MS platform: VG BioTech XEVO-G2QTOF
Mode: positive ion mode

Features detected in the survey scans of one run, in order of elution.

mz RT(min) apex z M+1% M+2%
140.994 8.89 1.5e2 - - -
149.935 8.89 1.2e2 - - -
112.518 8.89 2.5e2 - - -
114.016 8.90 1.4e2 - - -
182.985 8.91 1.7e2 - - -
102.033 8.91 1.2e2 - - -
297.237 8.91 2.4e2 - - -
113.015 8.91 1.9e2 - - -
91.503 8.92 2.4e2 - - -
90.510 8.92 1.3e2 - - -
147.930 8.92 1.9e2 - - -
335.198 8.92 1.4e2 - - -
188.962 8.92 1.2e2 - - -
186.980 8.92 3.4e2 - - -
113.017 8.93 3.4e2 - - -
186.955 8.93 1.7e2 - - -
281.242 8.93 1.6e2 - - -
277.215 8.93 1.5e2 - - -
182.988 8.93 1.5e2 - - -
156.987 8.94 1.3e2 - - -
141.980 8.94 1.2e2 - - -
284.910 8.94 1.5e2 - - -
176.091 8.94 1.4e2 - - -
279.231 8.95 2.6e2 1 23 -
297.248 8.95 2.0e2 - - -
158.960 8.96 2.5e2 - - -
277.211 8.96 1.1e2 - - -
156.991 8.96 2.0e2 - - -
165.984 8.96 1.1e2 - - -
142.123 8.96 1.9e2 - - -
223.990 8.97 1.8e2 - - -
163.038 8.97 1.7e2 - - -
186.985 8.99 1.6e2 - - -
171.150 8.99 1.2e2 - - -
153.129 9.00 1.5e2 - - -
89.505 9.01 1.3e2 - - -
149.931 9.01 1.7e2 - - -
160.982 9.01 1.5e2 - - -
281.248 9.02 2.7e2 - - -
182.984 9.02 1.5e2 - - -
190.955 9.02 1.9e2 - - -
281.243 9.02 1.7e2 - - -
223.986 9.02 1.6e2 - - -
94.046 9.02 1.1e2 - - -
113.016 9.03 2.7e2 - - -
163.040 9.03 1.8e2 - - -
131.536 9.03 1.3e2 - - -
140.995 9.04 2.0e2 - - -
223.993 9.04 1.8e2 - - -
113.019 9.04 2.0e2 - - -
141.980 9.04 2.0e2 - - -
140.992 9.04 1.8e2 - - -
281.254 9.04 1.7e2 - - -
102.034 9.04 1.7e2 - - -
255.226 9.04 1.5e2 - - -
141.984 9.04 1.4e2 - - -
171.145 9.04 1.2e2 - - -
165.980 9.05 1.2e2 - - -
147.932 9.06 2.1e2 - - -
195.995 9.06 1.3e2 - - -
281.241 9.06 1.3e2 - - -
255.233 9.08 1.6e2 - - -
178.986 9.08 1.1e2 - - -
251.204 9.08 1.5e2 - - -
156.985 9.09 1.4e2 - - -
141.986 9.09 1.3e2 - - -
284.334 9.10 2.9e2 - - -
186.980 9.10 2.5e2 - - -
297.244 9.10 1.9e2 - - -
130.050 9.10 1.1e2 - - -
131.533 9.10 1.7e2 - - -
156.996 9.10 1.6e2 - - -
521.343 9.11 2.5e2 1 31 -
182.986 9.11 1.5e2 - - -
94.044 9.11 1.3e2 - - -
213.185 9.11 1.3e2 - - -
132.529 9.11 1.2e2 - - -
353.206 9.11 1.6e2 - - -
163.041 9.12 1.2e2 - - -
223.984 9.12 1.3e2 - - -
156.993 9.13 1.9e2 - - -
284.913 9.13 1.7e2 - - -
91.506 9.13 1.4e2 - - -
148.063 9.13 1.3e2 - - -
153.134 9.13 1.2e2 - - -
281.247 9.13 2.1e2 - - -
156.989 9.13 1.7e2 - - -
142.120 9.13 1.3e2 - - -
139.985 9.16 3.0e2 - - -
297.241 9.16 1.8e2 - - -
89.506 9.16 1.5e2 - - -
158.960 9.17 2.4e2 - - -
147.929 9.17 1.6e2 - - -
297.246 9.17 1.4e2 - - -
149.930 9.17 1.1e2 - - -
112.519 9.18 2.8e2 - - -
163.037 9.18 1.5e2 - - -
200.198 9.18 2.5e2 - - -
353.269 9.18 2.4e2 - - -
110.520 9.18 1.3e2 - - -
130.051 9.18 1.2e2 - - -
101.071 9.18 1.3e2 - - -
165.982 9.18 1.3e2 - - -
182.987 9.18 1.1e2 - - -
281.251 9.19 1.5e2 - - -
353.263 9.19 1.3e2 - - -
140.997 9.19 1.2e2 - - -
223.988 9.20 2.1e2 - - -
149.931 9.20 1.5e2 - - -
279.233 9.21 2.4e2 - - -
297.250 9.21 1.3e2 - - -
241.213 9.21 1.2e2 - - -
297.241 9.21 1.1e2 - - -
186.958 9.21 1.1e2 - - -
186.978 9.21 3.1e2 - - -
101.069 9.21 1.4e2 - - -
163.041 9.21 1.1e2 - - -
114.016 9.21 1.1e2 - - -
131.532 9.21 1.1e2 - - -
281.244 9.22 1.5e2 - - -
91.506 9.22 1.4e2 - - -
251.139 9.22 1.3e2 - - -
188.957 9.23 2.7e2 - - -
147.932 9.23 1.5e2 - - -
148.063 9.23 1.2e2 - - -
255.232 9.23 1.8e2 - - -
195.994 9.24 1.7e2 - - -
142.993 9.24 1.1e2 - - -
156.991 9.24 2.5e2 - - -
160.982 9.25 1.3e2 - - -
176.091 9.26 1.2e2 - - -
113.016 9.26 2.9e2 - - -
112.516 9.27 3.0e2 - - -
131.535 9.27 1.7e2 - - -
91.503 9.28 2.6e2 - - -
141.981 9.28 2.0e2 - - -
130.052 9.28 1.1e2 - - -
281.242 9.29 1.1e2 - - -
156.987 9.29 1.3e2 - - -
255.230 9.29 1.6e2 - - -
89.503 9.30 1.3e2 - - -
110.520 9.30 1.2e2 - - -
158.965 9.30 1.7e2 - - -
178.989 9.31 1.1e2 - - -
326.381 9.34 1.7e2 - - -
186.954 9.34 1.4e2 - - -
186.979 9.34 2.7e2 - - -
182.959 9.34 1.6e2 - - -
255.227 9.34 1.1e2 - - -
281.249 9.35 2.1e2 - - -
521.348 9.35 2.0e2 - - -
156.991 9.35 2.2e2 - - -
131.537 9.35 1.6e2 - - -
130.049 9.35 1.5e2 - - -
140.996 9.35 1.5e2 - - -
142.124 9.36 2.1e2 - - -
169.979 9.36 1.1e2 - - -
94.046 9.36 1.1e2 - - -
154.968 9.37 1.1e2 - - -
223.988 9.37 2.2e2 - - -
190.958 9.37 1.7e2 - - -
188.961 9.38 2.1e2 - - -
165.982 9.38 1.9e2 - - -
176.091 9.38 1.4e2 - - -
326.375 9.38 1.2e2 - - -
139.986 9.39 3.0e2 - - -
255.231 9.39 1.8e2 - - -
109.522 9.39 1.3e2 - - -
148.060 9.39 1.3e2 - - -
188.957 9.40 2.5e2 - - -
158.985 9.40 1.5e2 - - -
186.983 9.41 2.9e2 - - -
182.959 9.41 1.4e2 - - -
178.992 9.41 1.2e2 - - -
195.994 9.43 2.0e2 - - -
156.992 9.43 1.8e2 - - -
89.505 9.43 1.7e2 - - -
147.932 9.43 1.1e2 - - -
158.961 9.43 2.2e2 - - -
190.961 9.43 1.6e2 - - -
142.123 9.43 1.5e2 - - -
140.998 9.43 1.3e2 - - -
132.532 9.43 1.2e2 - - -
297.237 9.44 1.3e2 - - -
297.249 9.44 1.8e2 - - -
131.530 9.44 1.1e2 - - -
101.071 9.44 1.8e2 - - -
141.957 9.45 1.5e2 - - -
188.956 9.45 1.1e2 - - -
102.033 9.46 1.2e2 - - -
131.535 9.46 2.1e2 - - -
284.913 9.46 1.8e2 - - -
130.051 9.47 1.4e2 - - -
255.232 9.47 2.4e2 - - -
114.015 9.48 1.1e2 - - -
281.244 9.48 1.6e2 - - -
188.953 9.48 1.1e2 - - -
190.962 9.48 1.3e2 - - -
130.048 9.51 1.9e2 - - -
131.535 9.51 1.5e2 - - -
165.983 9.51 1.3e2 - - -
112.517 9.52 2.5e2 - - -
154.989 9.53 2.4e2 - - -
139.991 9.53 1.9e2 - - -
149.929 9.53 1.2e2 - - -
160.099 9.53 1.1e2 - - -
182.985 9.54 1.7e2 - - -
284.911 9.54 1.4e2 - - -
142.122 9.54 2.6e2 - - -
255.239 9.54 1.8e2 - - -
147.932 9.54 1.6e2 - - -
112.519 9.54 3.2e2 - - -
186.983 9.54 3.1e2 - - -
158.968 9.55 1.2e2 - - -
109.520 9.55 1.1e2 - - -
281.248 9.55 2.1e2 - - -
130.048 9.56 1.4e2 - - -
94.046 9.56 2.0e2 - - -
223.990 9.57 3.2e2 - - -
186.977 9.57 2.5e2 - - -
284.911 9.57 1.7e2 - - -
132.529 9.57 1.4e2 - - -
224.164 9.57 1.2e2 - - -
182.962 9.58 1.6e2 - - -
132.532 9.58 1.1e2 - - -
185.992 9.58 1.1e2 - - -
223.985 9.58 2.4e2 - - -
279.233 9.58 2.0e2 - - -
147.932 9.58 1.7e2 - - -
149.935 9.59 1.3e2 - - -
186.980 9.59 3.4e2 - - -
156.992 9.59 2.0e2 - - -
213.185 9.59 1.1e2 - - -
142.124 9.60 2.0e2 - - -
186.954 9.60 1.2e2 - - -
160.982 9.60 1.1e2 - - -
182.986 9.60 2.0e2 - - -
188.957 9.60 1.8e2 - - -
354.401 9.61 1.9e2 - - -
158.958 9.61 1.8e2 - - -
101.071 9.61 1.3e2 - - -
113.017 9.61 3.5e2 - - -
102.034 9.61 1.2e2 - - -
89.506 9.62 2.6e2 - - -
186.954 9.62 1.2e2 - - -
91.504 9.62 2.2e2 - - -
297.240 9.62 1.9e2 - - -
163.042 9.62 1.3e2 - - -
140.996 9.62 2.0e2 - - -
355.414 9.62 1.1e2 - - -
188.954 9.63 1.6e2 - - -
130.048 9.63 2.7e2 - - -
255.232 9.63 2.4e2 - - -
112.515 9.64 1.8e2 - - -
131.533 9.64 2.5e2 - - -
143.957 9.64 1.1e2 - - -
281.254 9.64 1.2e2 - - -
156.990 9.65 1.6e2 - - -
190.954 9.65 1.2e2 - - -
279.228 9.65 1.5e2 - - -
114.015 9.65 1.5e2 - - -
163.035 9.65 1.4e2 - - -
182.986 9.66 2.6e2 - - -
110.522 9.66 1.5e2 - - -
188.956 9.69 1.8e2 - - -
165.982 9.69 1.1e2 - - -
182.983 9.69 2.5e2 - - -
147.932 9.70 1.1e2 - - -
130.049 9.70 1.3e2 - - -
148.062 9.71 1.6e2 - - -
149.928 9.71 1.5e2 - - -
284.908 9.71 1.6e2 - - -
132.530 9.71 1.2e2 - - -
91.507 9.72 1.4e2 - - -
154.992 9.72 1.4e2 - - -
223.983 9.72 1.9e2 - - -
89.506 9.72 2.0e2 - - -
153.124 9.72 1.2e2 - - -
188.959 9.72 1.2e2 - - -
101.073 9.72 1.1e2 - - -
158.961 9.73 1.9e2 - - -
281.249 9.73 1.8e2 - - -
140.996 9.73 2.0e2 - - -
147.929 9.73 1.4e2 - - -
90.503 9.74 3.1e2 - - -
160.981 9.74 1.1e2 - - -
91.504 9.74 2.8e2 - - -
182.961 9.74 2.1e2 - - -
256.915 9.74 1.7e2 - - -
176.090 9.75 1.1e2 - - -
141.981 9.75 2.1e2 - - -
149.930 9.75 1.8e2 - - -
186.977 9.76 2.3e2 - - -
148.057 9.76 1.4e2 - - -
295.229 9.76 1.2e2 - - -
165.982 9.76 1.1e2 - - -
163.044 9.76 1.7e2 - - -
297.237 9.76 1.6e2 - - -
91.501 9.76 1.3e2 - - -
190.957 9.76 1.3e2 - - -
283.263 9.76 1.1e2 - - -
223.988 9.76 2.1e2 - - -
141.984 9.77 2.5e2 - - -
147.932 9.77 1.2e2 - - -
109.520 9.77 1.5e2 - - -
182.987 9.77 1.4e2 - - -
130.053 9.77 1.4e2 - - -
255.224 9.78 1.5e2 - - -
188.955 9.78 1.3e2 - - -
281.240 9.78 1.2e2 - - -
148.060 9.78 1.6e2 - - -
454.297 9.79 2.2e2 - - -
142.122 9.79 1.5e2 - - -
94.043 9.79 1.2e2 - - -
90.501 9.80 1.2e2 - - -
255.234 9.80 3.1e2 - - -
131.533 9.80 2.6e2 - - -
279.229 9.80 1.8e2 - - -
110.518 9.80 1.3e2 - - -
182.963 9.80 1.2e2 - - -
99.512 9.81 1.1e2 - - -
176.093 9.81 1.1e2 - - -
130.048 9.81 2.2e2 - - -
156.991 9.81 1.5e2 - - -
255.229 9.82 2.8e2 - - -
142.118 9.82 2.0e2 - - -
281.241 9.82 1.7e2 - - -
182.989 9.82 1.6e2 - - -
297.241 9.82 1.5e2 - - -
132.530 9.82 1.1e2 - - -
171.143 9.82 1.1e2 - - -
496.347 9.83 3.1e2 - - -
497.334 9.83 1.5e2 - - -
142.123 9.86 2.0e2 - - -
255.241 9.86 1.6e2 - - -
284.909 9.86 1.5e2 - - -
110.522 9.86 1.3e2 - - -
140.995 9.86 2.5e2 - - -
142.125 9.86 2.2e2 - - -
496.331 9.86 3.2e2 - - -
163.038 9.86 2.0e2 - - -
94.045 9.86 2.0e2 - - -
190.956 9.86 1.6e2 - - -
141.981 9.86 1.5e2 - - -
295.221 9.86 1.2e2 - - -
165.980 9.86 1.1e2 - - -
113.020 9.87 2.4e2 - - -
223.989 9.87 2.0e2 - - -
160.982 9.87 1.2e2 - - -
101.072 9.87 1.5e2 - - -
147.929 9.87 1.2e2 - - -
109.522 9.87 1.2e2 - - -
282.914 9.87 1.1e2 - - -
522.365 9.88 2.4e2 - - -
126.971 9.88 1.1e2 - - -
141.957 9.88 1.7e2 - - -
131.531 9.88 1.5e2 - - -
139.990 9.89 3.0e2 - - -
283.266 9.89 2.0e2 - - -
91.503 9.89 2.9e2 - - -
279.234 9.89 2.4e2 - - -
186.957 9.89 1.7e2 - - -
130.049 9.90 1.5e2 - - -
284.914 9.90 1.4e2 - - -
160.984 9.90 1.7e2 - - -
89.505 9.90 2.3e2 - - -
182.962 9.90 1.4e2 - - -
139.981 9.90 1.2e2 - - -
195.995 9.90 1.2e2 - - -
186.984 9.91 3.5e2 - - -
112.520 9.92 3.1e2 - - -
154.990 9.92 1.8e2 - - -
255.234 9.92 2.4e2 - - -
188.958 9.92 1.9e2 - - -
182.994 9.92 1.2e2 - - -
163.038 9.93 1.4e2 - - -
156.992 9.93 1.3e2 - - -
182.967 9.93 1.2e2 - - -
110.518 9.93 1.1e2 - - -
297.240 9.93 2.1e2 - - -
223.990 9.93 2.7e2 1 21 -
142.120 9.93 1.7e2 - - -
113.015 9.94 2.3e2 - - -
141.983 9.94 2.0e2 - - -
89.507 9.94 1.7e2 - - -
284.915 9.94 1.1e2 - - -
112.517 9.94 2.2e2 - - -
142.125 9.94 1.7e2 - - -
149.932 9.94 1.1e2 - - -
281.248 9.95 1.9e2 - - -
255.231 9.96 3.1e2 - - -
158.959 9.96 1.7e2 - - -
112.520 9.96 2.7e2 - - -
158.961 9.97 2.0e2 - - -
190.953 9.97 1.5e2 - - -
165.981 9.97 1.7e2 - - -
147.932 9.97 1.3e2 - - -
195.992 9.97 2.8e2 - - -
223.987 9.97 2.6e2 - - -
279.231 9.97 2.4e2 - - -
